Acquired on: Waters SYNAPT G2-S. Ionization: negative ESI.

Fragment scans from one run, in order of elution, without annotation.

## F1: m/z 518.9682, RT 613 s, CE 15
peak 518.9695 / 299
peak 513.9922 / 182
peak 478.2907 / 220
peak 473.2893 / 88
peak 357.0576 / 145
peak 325.9890 / 157
peak 318.9823 / 427
peak 311.1679 / 138
peak 300.6779 / 113
peak 283.2667 / 189
peak 276.7929 / 119
peak 268.9845 / 999
peak 246.2236 / 226
peak 218.9883 / 113
peak 216.7685 / 94
peak 215.0642 / 151
peak 174.0839 / 106
peak 168.9947 / 107
peak 168.9873 / 126
peak 141.8760 / 126
peak 121.0173 / 276
peak 90.8879 / 201

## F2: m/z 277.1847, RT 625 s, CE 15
peak 277.1846 / 999
peak 263.9648 / 10
peak 218.1268 / 6
peak 215.0439 / 5
peak 214.7722 / 7
peak 183.1762 / 6
peak 169.1095 / 14
peak 148.0902 / 6
peak 146.0848 / 8
peak 96.9601 / 45
peak 79.9570 / 93

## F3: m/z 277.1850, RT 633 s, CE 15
peak 277.1844 / 999
peak 96.9597 / 30
peak 81.1116 / 7
peak 79.9573 / 42

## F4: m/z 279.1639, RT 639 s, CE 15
peak 279.1649 / 999
peak 277.1879 / 24
peak 272.8837 / 32
peak 251.0516 / 59
peak 248.7212 / 23
peak 232.9005 / 23
peak 223.0032 / 29
peak 220.9498 / 21
peak 212.2103 / 41
peak 179.0409 / 24
peak 153.1926 / 30
peak 149.0609 / 43
peak 115.9370 / 34
peak 98.9522 / 24
peak 96.9612 / 111
peak 96.9576 / 118
peak 81.9547 / 92
peak 79.9563 / 54
peak 69.0337 / 71

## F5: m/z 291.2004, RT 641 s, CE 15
peak 291.2007 / 999
peak 79.9569 / 43

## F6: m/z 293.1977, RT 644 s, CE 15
peak 293.1990 / 999
peak 291.1113 / 28
peak 284.9908 / 11
peak 272.2670 / 17
peak 262.7898 / 21
peak 253.8270 / 11
peak 242.0842 / 15
peak 236.8048 / 14
peak 221.2326 / 19
peak 218.1883 / 11
peak 199.9856 / 11
peak 186.0974 / 11
peak 184.1596 / 14
peak 183.0114 / 23
peak 169.0656 / 28
peak 167.0034 / 12
peak 164.8931 / 20
peak 96.9595 / 21
peak 84.9704 / 17
peak 84.0474 / 27
peak 83.1119 / 11
peak 82.0497 / 37
peak 81.9626 / 69
peak 81.9527 / 43
peak 79.9571 / 87
peak 73.0418 / 18
peak 69.9683 / 13
peak 52.0254 / 11

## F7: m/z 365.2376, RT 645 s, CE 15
peak 365.2366 / 999
peak 310.7274 / 15
peak 283.9324 / 12
peak 271.9264 / 20
peak 252.0786 / 14
peak 249.9133 / 11
peak 249.0099 / 13
peak 222.0322 / 11
peak 212.0974 / 11
peak 202.9539 / 11
peak 188.9995 / 11
peak 153.9375 / 11
peak 152.0731 / 10
peak 150.8428 / 14
peak 140.9854 / 23
peak 138.9705 / 20
peak 98.9569 / 24
peak 96.9594 / 40
peak 96.9553 / 7
peak 95.9507 / 14
peak 92.9192 / 25

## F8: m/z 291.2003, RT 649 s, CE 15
peak 291.2001 / 999
peak 79.9569 / 40

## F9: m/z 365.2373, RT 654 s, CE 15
peak 365.2384 / 999
peak 347.2800 / 48
peak 331.0529 / 65
peak 239.0395 / 92
peak 227.1160 / 50
peak 152.9842 / 41
peak 96.9600 / 103
peak 92.9946 / 43

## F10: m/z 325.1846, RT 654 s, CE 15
peak 325.1880 / 541
peak 246.1397 / 78
peak 239.0695 / 119
peak 228.0593 / 155
peak 211.0456 / 98
peak 210.0564 / 93
peak 198.0306 / 104
peak 197.0261 / 999
peak 196.0187 / 145
peak 183.0126 / 974
peak 170.0050 / 98
peak 120.0551 / 109
peak 119.0489 / 130

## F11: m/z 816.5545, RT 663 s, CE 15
peak 816.5549 / 999
peak 798.5216 / 65
peak 766.5378 / 56
peak 673.5291 / 59
peak 643.2625 / 50
peak 621.0297 / 121
peak 570.9052 / 103
peak 504.3177 / 127
peak 369.2898 / 47
peak 368.2148 / 44
peak 359.9631 / 65
peak 327.2342 / 439
peak 303.2319 / 56
peak 283.2424 / 242
peak 282.2523 / 165
peak 281.2501 / 267
peak 279.8103 / 44
peak 279.2387 / 69
peak 279.2293 / 283
peak 257.2262 / 56
peak 251.1311 / 53
peak 229.1984 / 65
peak 168.0403 / 50
peak 149.1362 / 91
peak 137.1355 / 44
peak 135.1181 / 91
peak 117.0700 / 80
peak 109.0945 / 112

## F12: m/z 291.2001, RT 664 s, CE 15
peak 291.2000 / 999
peak 79.9570 / 54
